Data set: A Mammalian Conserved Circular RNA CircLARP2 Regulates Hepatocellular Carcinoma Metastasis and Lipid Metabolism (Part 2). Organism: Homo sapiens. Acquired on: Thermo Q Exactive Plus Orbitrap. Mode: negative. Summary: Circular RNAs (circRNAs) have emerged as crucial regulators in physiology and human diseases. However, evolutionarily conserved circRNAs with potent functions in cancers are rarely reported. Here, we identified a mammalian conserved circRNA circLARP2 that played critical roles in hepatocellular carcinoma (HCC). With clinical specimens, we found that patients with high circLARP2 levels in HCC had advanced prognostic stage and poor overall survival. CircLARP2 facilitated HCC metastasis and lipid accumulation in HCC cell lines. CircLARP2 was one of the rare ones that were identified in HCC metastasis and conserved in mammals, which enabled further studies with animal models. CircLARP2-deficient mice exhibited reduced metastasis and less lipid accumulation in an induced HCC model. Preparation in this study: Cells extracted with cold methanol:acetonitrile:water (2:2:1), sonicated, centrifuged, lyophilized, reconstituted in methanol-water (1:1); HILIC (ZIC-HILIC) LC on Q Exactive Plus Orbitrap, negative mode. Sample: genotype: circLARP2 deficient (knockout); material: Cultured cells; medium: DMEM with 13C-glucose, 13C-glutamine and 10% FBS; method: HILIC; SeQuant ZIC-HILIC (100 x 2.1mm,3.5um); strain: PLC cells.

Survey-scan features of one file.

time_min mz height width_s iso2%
6.75 656.885 2.7e5 2 -
6.75 510.882 2.6e5 2 -
6.75 430.925 2.5e5 3 -
6.75 362.938 2.4e5 3 -
6.75 538.869 2.4e5 2 -
6.75 262.911 1.8e5 2 -
6.75 274.885 1.8e5 3 -
6.76 148.061 6.9e5 13 -
6.76 377.273 6.1e5 60 -
6.76 885.550 4.0e5 68 -
6.76 240.929 2.3e5 3 -
6.76 198.864 2.2e5 12 -
6.76 593.367 1.9e5 2 -
6.77 525.379 9.6e5 2 5
6.77 201.859 4.0e5 31 -
6.78 900.601 2.8e5 4 -
6.78 284.258 2.3e5 3 -
6.78 419.230 2.0e5 3 -
6.79 553.198 8.4e5 4 -
6.79 291.282 7.9e5 3 -
6.79 293.289 7.9e5 3 -
6.79 199.851 6.8e5 3 -
6.79 295.295 5.8e5 3 -
6.79 289.275 5.6e5 3 -
6.79 662.422 4.8e5 2 29
6.79 469.284 4.4e5 6 -
6.79 410.176 3.8e5 5 -
6.79 427.178 3.6e5 3 -
6.79 646.427 3.5e5 2 24
6.79 379.179 2.8e5 2 -
6.79 136.891 2.8e5 2 -
6.79 393.214 2.5e5 2 -
6.79 391.207 2.5e5 3 -
6.79 297.302 2.3e5 3 -
6.79 287.268 2.2e5 3 -
6.79 503.170 2.1e5 3 -
6.79 468.182 1.7e5 3 -
6.79 395.220 1.7e5 3 -
6.79 733.418 1.5e5 3 -
6.79 857.437 1.5e5 3 -
